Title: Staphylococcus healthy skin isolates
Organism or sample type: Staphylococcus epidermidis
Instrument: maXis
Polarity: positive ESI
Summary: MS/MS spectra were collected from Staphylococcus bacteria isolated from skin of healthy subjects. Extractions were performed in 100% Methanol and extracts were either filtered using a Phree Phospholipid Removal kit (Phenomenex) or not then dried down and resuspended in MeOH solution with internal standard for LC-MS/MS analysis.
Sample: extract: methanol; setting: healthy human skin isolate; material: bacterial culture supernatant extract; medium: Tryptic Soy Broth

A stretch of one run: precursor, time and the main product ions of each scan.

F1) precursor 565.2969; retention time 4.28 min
(116.0735 35)
(118.0866 29)
(171.1472 47)
(193.0922 42)
(199.1424 26)
(209.0886 20)
(217.1185 22)
(218.1373 20)
(221.0941 39)
(227.0996 50)
(229.1535 69)
(230.1133 86)
(231.1195 18)
(301.2169 17)
(344.1819 100)
(405.2133 17)
(455.2549 25)
(472.2882 17)

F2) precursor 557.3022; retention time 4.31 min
(120.0851 4)
(160.1159 5)
(195.1115 7)
(227.1026 4)
(229.1584 6)
(245.1135 100)
(246.1148 14)
(259.1825 9)
(260.1797 7)
(287.1753 7)
(326.2044 4)
(342.1841 15)
(343.1847 6)
(360.1914 13)
(455.2626 7)

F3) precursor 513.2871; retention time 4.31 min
(84.0447 12)
(130.0546 12)
(160.1123 15)
(171.1469 27)
(174.0971 16)
(188.1024 13)
(213.1322 18)
(227.1035 17)
(229.1524 36)
(231.1557 12)
(245.0858 20)
(245.1110 100)
(246.1161 25)
(283.1036 13)
(340.1873 16)
(433.0952 12)
(472.2961 12)
(511.2122 17)

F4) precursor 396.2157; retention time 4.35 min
(86.0946 5)
(132.1037 7)
(183.1492 9)
(211.1489 5)
(212.0544 7)
(229.1542 100)
(230.1543 8)
(244.1310 7)
(258.0632 15)
(260.1149 5)
(273.1267 8)
(325.1393 27)
(326.1195 5)
(326.1483 9)
(334.1414 6)
(353.1384 38)
(354.1371 8)
(394.1524 12)

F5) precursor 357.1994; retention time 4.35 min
(97.1063 22)
(101.0693 17)
(130.0507 17)
(152.1575 17)
(159.0962 19)
(191.0526 18)
(197.1332 21)
(211.1622 19)
(213.0715 16)
(229.1535 100)
(229.2025 16)
(247.1157 63)
(248.1197 21)
(275.1160 39)
(311.2293 17)
(326.2252 16)
(338.1112 31)
(340.2195 22)

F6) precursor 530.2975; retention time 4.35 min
(116.0739 27)
(130.1026 16)
(156.0814 15)
(183.1052 16)
(188.0362 16)
(200.0739 57)
(201.0758 38)
(206.0496 17)
(229.1523 100)
(230.1564 44)
(245.1136 19)
(271.1456 20)
(273.1341 19)
(281.1496 16)
(299.1423 59)
(300.1365 27)
(400.2175 21)
(530.2971 46)

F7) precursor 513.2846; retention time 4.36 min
(120.0742 22)
(171.1472 29)
(172.1520 33)
(199.1206 23)
(199.1467 22)
(229.1567 32)
(245.1139 100)
(284.1156 20)
(285.1243 27)
(303.1047 19)
(343.1745 21)
(358.2054 18)
(368.1666 23)
(455.2545 20)
(456.2580 21)
(472.3011 21)
(486.2818 19)
(513.2866 21)

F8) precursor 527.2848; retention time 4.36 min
(106.0353 7)
(116.0695 12)
(117.0661 7)
(172.0626 7)
(195.1227 7)
(200.0701 17)
(211.1440 9)
(223.1138 7)
(229.1510 100)
(235.1542 8)
(271.1281 11)
(271.1629 18)
(273.1323 14)
(283.0979 9)
(299.1402 28)
(300.1395 13)
(362.1848 7)
(439.7679 8)

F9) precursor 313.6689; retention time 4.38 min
(111.0813 5)
(116.0700 100)
(154.0754 5)
(163.0633 6)
(183.1506 11)
(188.0390 10)
(206.0541 11)
(211.1460 13)
(225.1287 6)
(231.1186 19)
(255.1124 6)
(273.0572 5)
(273.1344 59)
(274.1331 13)
(278.2193 6)
(285.1732 5)
(301.1284 43)
(302.1433 12)

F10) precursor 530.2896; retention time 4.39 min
(116.0708 12)
(132.0990 5)
(155.0826 8)
(167.1214 6)
(183.1377 6)
(186.0336 6)
(188.0363 8)
(224.1621 5)
(229.1247 17)
(229.1552 100)
(230.1577 33)
(244.1233 6)
(274.1602 6)
(278.1537 6)
(439.3027 5)
(505.2090 6)
(512.2814 7)
(530.2950 12)

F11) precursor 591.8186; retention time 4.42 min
(116.0708 24)
(120.0796 11)
(133.0619 13)
(141.1078 12)
(162.0472 11)
(206.1152 12)
(209.0951 17)
(215.1376 15)
(223.1555 14)
(229.1565 28)
(230.1108 14)
(245.1158 100)
(246.1091 22)
(252.1441 13)
(255.1092 13)
(304.0402 11)
(310.1929 18)
(342.1842 33)

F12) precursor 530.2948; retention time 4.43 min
(127.0873 39)
(189.0856 15)
(203.1411 14)
(217.1250 21)
(219.1436 14)
(229.1544 100)
(230.1597 44)
(241.1919 15)
(245.1418 15)
(263.0620 14)
(263.1311 29)
(289.1600 14)
(316.1287 15)
(347.1964 14)
(376.2296 26)
(409.1938 18)
(442.0656 15)
(530.3004 86)

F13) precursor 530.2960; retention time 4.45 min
(87.0517 19)
(116.0705 63)
(127.0885 17)
(130.0613 15)
(201.1349 19)
(203.0873 17)
(215.1489 21)
(229.1139 19)
(229.1534 100)
(230.1225 14)
(230.1652 25)
(286.1722 18)
(296.0834 16)
(302.1490 22)
(343.1975 14)
(433.7852 16)
(510.2314 17)
(530.2938 61)

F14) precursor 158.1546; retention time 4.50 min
(157.1260 19)
(158.0603 100)
(158.1149 16)
(158.1530 57)
(158.1799 5)

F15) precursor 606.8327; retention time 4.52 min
(132.1014 13)
(133.0613 12)
(192.1376 12)
(197.1248 17)
(227.1060 49)
(229.1101 20)
(229.1566 14)
(230.1129 58)
(230.1570 20)
(259.1809 18)
(260.1818 12)
(261.1236 21)
(268.1474 13)
(344.1868 100)
(455.2764 16)
(583.3235 13)
(584.3300 17)
(604.2874 13)

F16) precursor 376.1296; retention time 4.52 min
(110.0691 8)
(116.0685 10)
(167.0374 9)
(167.0540 12)
(174.1285 13)
(175.1536 9)
(185.0726 36)
(198.1281 11)
(213.0607 9)
(224.0872 16)
(229.1516 12)
(233.0927 14)
(275.0806 10)
(290.1602 9)
(330.1208 45)
(331.1242 14)
(374.2322 10)
(376.1280 100)

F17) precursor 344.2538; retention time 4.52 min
(95.0873 12)
(110.0705 13)
(115.0828 18)
(159.0733 23)
(160.0859 12)
(185.1606 12)
(193.1369 8)
(201.1163 11)
(206.1228 15)
(221.0907 9)
(229.1535 21)
(230.1655 13)
(268.0777 13)
(283.2336 16)
(287.1919 10)
(327.2338 100)
(328.2304 20)
(329.2382 9)

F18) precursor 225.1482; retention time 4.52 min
(168.1026 14)
(185.0986 18)
(225.1518 100)

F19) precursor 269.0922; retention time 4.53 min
(84.0470 11)
(176.0365 10)
(183.0982 10)
(195.0535 10)
(196.0600 7)
(211.1238 12)
(213.0611 14)
(215.0799 10)
(223.0934 13)
(225.0978 9)
(240.1001 10)
(241.0966 47)
(242.1033 7)
(243.1554 10)
(245.0890 3)
(251.0855 10)
(269.0955 100)

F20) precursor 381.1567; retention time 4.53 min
(105.0341 26)
(118.0880 8)
(119.0833 4)
(123.0803 4)
(162.0578 4)
(163.0573 4)
(181.0964 5)
(183.1122 4)
(185.0746 3)
(228.1040 5)
(231.0823 4)
(231.1247 6)
(240.0849 5)
(273.1152 5)
(280.1487 4)
(316.1649 4)
(371.1989 4)
(381.1583 100)

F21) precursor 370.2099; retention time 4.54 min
(86.0973 7)
(132.1015 5)
(160.0471 5)
(178.0613 9)
(183.1501 9)
(184.1575 5)
(188.0468 10)
(206.0577 10)
(211.1424 7)
(229.1552 100)
(230.1577 9)
(273.1353 98)
(274.1397 19)
(301.1296 46)
(302.1350 12)
(303.1313 5)

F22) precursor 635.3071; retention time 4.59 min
(116.0701 34)
(229.1504 14)
(251.1284 15)
(261.1132 15)
(314.1718 17)
(344.1549 13)
(357.1825 100)
(358.1853 26)
(376.1831 30)
(452.7044 11)
(492.2187 13)
(492.2566 12)
(520.1453 24)
(520.2551 52)
(521.2579 32)
(564.7654 11)
(583.3338 11)
(617.9245 15)

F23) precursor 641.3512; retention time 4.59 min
(120.0782 6)
(199.1089 16)
(227.0997 31)
(228.1068 8)
(229.0997 6)
(229.1288 16)
(229.1572 8)
(245.1244 7)
(326.2131 8)
(342.1849 14)
(344.1813 100)
(345.1797 14)
(356.1993 9)
(360.1986 6)
(455.2620 7)
(531.2743 7)
(583.3183 11)
(641.3540 7)

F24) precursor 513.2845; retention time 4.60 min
(120.0603 22)
(127.0856 18)
(170.9474 21)
(171.1462 28)
(199.1405 21)
(211.1584 20)
(244.1359 19)
(245.0770 21)
(245.1134 100)
(246.1134 22)
(267.0930 17)
(342.1876 21)
(384.1939 18)
(409.7051 17)
(410.2222 20)
(453.1834 20)
(495.1971 19)
(510.2978 20)

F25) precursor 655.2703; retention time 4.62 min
(159.0892 14)
(185.1619 19)
(190.0835 13)
(213.1623 16)
(217.1393 18)
(229.1524 38)
(230.1115 18)
(244.1289 61)
(326.1857 14)
(381.2491 12)
(385.1595 14)
(403.1882 15)
(409.3001 14)
(437.1608 13)
(440.2492 24)
(491.1687 17)
(652.3878 13)
(655.2799 100)

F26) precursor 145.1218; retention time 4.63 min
(89.0602 46)
(100.0783 16)
(103.0530 15)
(103.0718 22)
(104.0104 14)
(121.0823 18)
(125.0931 13)
(145.1251 100)

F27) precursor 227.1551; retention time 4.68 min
(149.0688 24)
(181.0929 5)
(214.1120 23)
(227.1563 100)

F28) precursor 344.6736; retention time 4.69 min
(116.0663 100)
(120.0839 39)
(130.0863 83)
(147.1164 60)
(157.0998 34)
(170.1399 40)
(178.1311 31)
(212.1332 37)
(218.0490 34)
(223.0491 35)
(229.1568 40)
(230.1156 34)
(240.0802 34)
(245.1318 31)
(247.1124 31)
(302.1383 33)
(309.2154 30)
(335.1474 66)

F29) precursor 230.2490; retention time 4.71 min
(116.0692 11)
(150.0636 8)
(182.0716 17)
(203.1290 8)
(212.2350 13)
(213.9590 9)
(230.2523 100)

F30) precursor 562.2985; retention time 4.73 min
(118.0903 32)
(195.1200 18)
(199.1064 59)
(199.1459 29)
(200.1080 26)
(227.1003 35)
(229.1279 17)
(229.1569 19)
(245.1216 48)
(295.1658 32)
(296.1681 16)
(342.1732 23)
(344.1789 100)
(358.2084 25)
(392.2219 16)
(454.2242 16)
(455.2703 16)
(555.3155 17)

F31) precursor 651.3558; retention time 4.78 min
(86.0974 38)
(147.0798 41)
(187.0698 43)
(198.1259 47)
(204.0916 77)
(216.1355 65)
(226.1221 41)
(230.1178 52)
(230.1561 38)
(244.1284 100)
(258.1423 81)
(273.1332 41)
(275.0806 41)
(298.1298 40)
(317.1802 82)
(329.2234 40)
(645.3889 40)
(647.3964 38)

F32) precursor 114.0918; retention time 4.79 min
(113.0213 55)
(114.0401 40)
(114.0896 100)

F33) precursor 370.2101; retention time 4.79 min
(132.0999 13)
(183.1485 6)
(184.1352 5)
(188.0446 5)
(188.0842 4)
(206.0583 5)
(211.1454 5)
(229.1525 100)
(230.1587 12)
(231.1254 4)
(273.1329 34)
(274.1382 6)
(301.1302 26)
(302.1377 6)

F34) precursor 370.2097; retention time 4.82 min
(86.0956 6)
(132.1039 6)
(183.1516 7)
(188.0448 7)
(206.0554 7)
(211.1448 10)
(229.1555 100)
(230.1579 19)
(273.1339 35)
(274.1369 7)
(301.1300 31)
(302.1279 6)

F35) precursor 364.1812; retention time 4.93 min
(116.0743 99)
(118.0809 63)
(187.0575 48)
(211.1459 100)
(221.0369 66)
(238.0242 60)
(261.0653 44)
(262.0512 54)
(275.1165 95)
(276.1198 73)
(279.0823 89)
(289.0743 65)
(307.0987 60)
(318.1117 35)
(322.1904 52)
(327.0973 48)
(329.1607 48)
(329.2285 59)

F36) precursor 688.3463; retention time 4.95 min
(116.0722 10)
(183.1485 51)
(184.1537 8)
(211.1453 55)
(250.0566 19)
(268.0713 72)
(269.0747 13)
(326.2079 83)
(327.2079 17)
(335.1514 100)
(336.1529 17)
(363.1435 43)
(364.1484 11)
(460.1998 17)
(461.1903 6)
(573.2770 37)
(574.2898 12)
(688.3510 30)

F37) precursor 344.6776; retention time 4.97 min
(86.0746 11)
(105.0306 9)
(116.0540 10)
(116.0723 78)
(117.0712 8)
(141.0718 10)
(183.1429 9)
(214.1312 8)
(229.1544 9)
(234.0348 12)
(243.1333 9)
(267.0921 19)
(268.0724 56)
(269.0709 7)
(273.0789 9)
(301.0968 17)
(335.1483 100)
(336.1537 12)

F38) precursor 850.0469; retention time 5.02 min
(186.0917 9)
(223.1128 7)
(235.1027 9)
(245.9326 11)
(248.1629 9)
(276.1493 8)
(299.1240 9)
(313.1402 8)
(319.9359 9)
(440.2823 8)
(552.6085 8)
(675.9630 10)
(677.3813 7)
(806.4440 8)
(807.9971 100)
(808.9866 16)
(834.2845 8)
(850.0533 41)

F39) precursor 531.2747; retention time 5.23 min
(111.0415 6)
(116.0706 10)
(119.0850 100)
(120.0896 18)
(133.0627 27)
(135.0824 8)
(155.0874 6)
(215.1396 5)
(263.1181 14)
(302.1461 5)
(307.1107 8)
(332.1658 8)
(397.1490 5)
(397.2097 9)
(411.1807 5)
(415.2105 10)
(416.1714 6)
(531.2783 22)

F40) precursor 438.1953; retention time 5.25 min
(142.9449 15)
(211.1378 20)
(229.1330 6)
(229.1602 16)
(245.1093 15)
(249.0412 25)
(251.0931 15)
(261.1306 16)
(331.2075 8)
(349.9604 12)
(371.2325 13)
(435.5241 12)
(438.1948 100)

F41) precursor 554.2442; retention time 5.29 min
(167.0657 11)
(213.0645 12)
(229.1561 20)
(232.1151 8)
(240.1755 7)
(250.0205 9)
(250.0973 37)
(257.1336 8)
(264.1066 8)
(298.0912 8)
(298.1285 8)
(326.0973 100)
(326.2169 13)
(327.0728 12)
(327.1056 18)
(432.5150 8)
(552.3894 10)
(554.2426 14)

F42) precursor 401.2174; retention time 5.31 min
(86.0924 12)
(116.0639 19)
(171.1139 14)
(211.1409 11)
(215.0899 11)
(229.0879 14)
(229.1537 100)
(230.1605 35)
(268.0744 38)
(279.0688 12)
(327.1092 19)
(329.7299 10)
(335.0984 14)
(335.1545 52)
(363.1467 84)
(391.1919 13)
(399.2046 17)
(399.2908 11)

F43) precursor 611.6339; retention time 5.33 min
(120.0678 28)
(129.1013 100)
(230.1204 14)
(248.1643 23)
(250.1047 15)
(327.6553 14)
(351.1581 17)
(351.6602 14)
(360.1715 14)
(362.1799 14)
(376.6602 18)
(401.1624 16)
(459.2411 16)
(495.6776 16)
(534.2144 14)
(539.1844 15)
(564.2067 22)
(609.7830 18)

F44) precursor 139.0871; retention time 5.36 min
(121.0765 19)
(139.0874 100)

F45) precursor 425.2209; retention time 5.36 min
(130.0485 19)
(213.0426 18)
(213.0674 32)
(225.2250 22)
(253.2210 33)
(257.0200 15)
(262.1349 29)
(266.1288 54)
(280.1435 100)
(281.1139 15)
(281.1508 44)
(294.1330 64)
(300.1333 27)
(308.1426 84)
(310.1528 15)
(364.1232 16)
(411.2714 27)
(425.2176 79)

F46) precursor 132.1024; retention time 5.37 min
(86.0967 67)
(90.9045 10)
(132.1045 100)

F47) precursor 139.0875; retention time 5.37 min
(110.0614 12)
(120.1214 9)
(139.0892 100)

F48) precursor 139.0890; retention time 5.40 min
(93.0439 9)
(96.0691 14)
(98.9812 10)
(116.9683 7)
(139.0869 100)

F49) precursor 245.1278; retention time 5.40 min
(124.0897 100)
(162.0047 95)
(163.1228 88)

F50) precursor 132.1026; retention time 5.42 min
(86.0709 18)
(86.0960 30)
(87.1008 45)
(132.0989 100)

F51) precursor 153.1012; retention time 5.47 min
(123.0904 15)
(134.0588 22)
(135.0919 16)
(153.1051 100)

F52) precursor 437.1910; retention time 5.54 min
(211.1334 5)
(215.1205 9)
(286.8736 11)
(321.1324 7)
(323.1652 12)
(388.1151 6)
(393.2284 9)
(395.1808 15)
(430.7004 2)
(435.1618 9)
(437.1972 100)

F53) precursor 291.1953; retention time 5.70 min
(111.0758 15)
(159.0647 15)
(161.1002 12)
(181.0534 20)
(203.1119 21)
(203.9640 6)
(211.2050 10)
(234.1481 14)
(235.1341 3)
(249.1862 51)
(250.1756 15)
(251.0975 15)
(291.1989 100)

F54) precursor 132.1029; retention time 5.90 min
(86.0904 14)
(116.0574 10)
(127.9642 9)
(132.1045 100)

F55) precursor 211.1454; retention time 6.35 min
(165.1354 8)
(211.1445 100)

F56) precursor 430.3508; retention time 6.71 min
(164.0935 13)
(205.1021 8)
(217.1160 5)
(228.1667 5)
(250.2597 7)
(259.1778 6)
(311.2671 7)
(337.2715 6)
(341.2996 38)
(342.3046 5)
(369.2386 8)
(369.3015 19)
(369.4449 7)
(370.3058 5)
(412.3412 37)
(413.2623 10)
(413.3566 12)
(430.3511 100)

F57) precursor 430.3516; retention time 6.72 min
(90.0551 6)
(133.0620 5)
(146.0623 5)
(296.2016 7)
(312.7912 7)
(320.0717 7)
(338.2986 8)
(341.2764 17)
(341.3049 30)
(342.3068 10)
(369.2755 11)
(369.3052 21)
(370.3102 9)
(397.1895 5)
(412.3454 13)
(413.2216 6)
(413.3401 7)
(430.3518 100)

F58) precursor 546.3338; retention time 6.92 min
(124.0953 10)
(263.0475 69)
(319.0957 11)
(320.1018 9)
(371.1608 8)
(375.1736 100)
(375.4142 9)
(376.1430 6)
(376.1806 27)
(377.1768 7)
(378.1701 10)
(431.1728 15)
(431.2328 56)
(432.2369 18)
(461.2762 6)
(487.2997 100)
(488.2975 33)
(489.3069 12)

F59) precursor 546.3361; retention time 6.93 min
(151.1495 11)
(166.0249 9)
(185.1699 10)
(263.0399 56)
(264.0544 11)
(307.1428 9)
(319.1109 58)
(320.1179 13)
(375.1688 62)
(376.1782 26)
(429.2215 9)
(431.2371 20)
(432.2499 12)
(487.0573 9)
(487.2000 9)
(487.2935 100)
(488.2950 58)
(489.3111 10)

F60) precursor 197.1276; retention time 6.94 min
(169.1185 5)
(169.1376 14)
(197.1251 100)
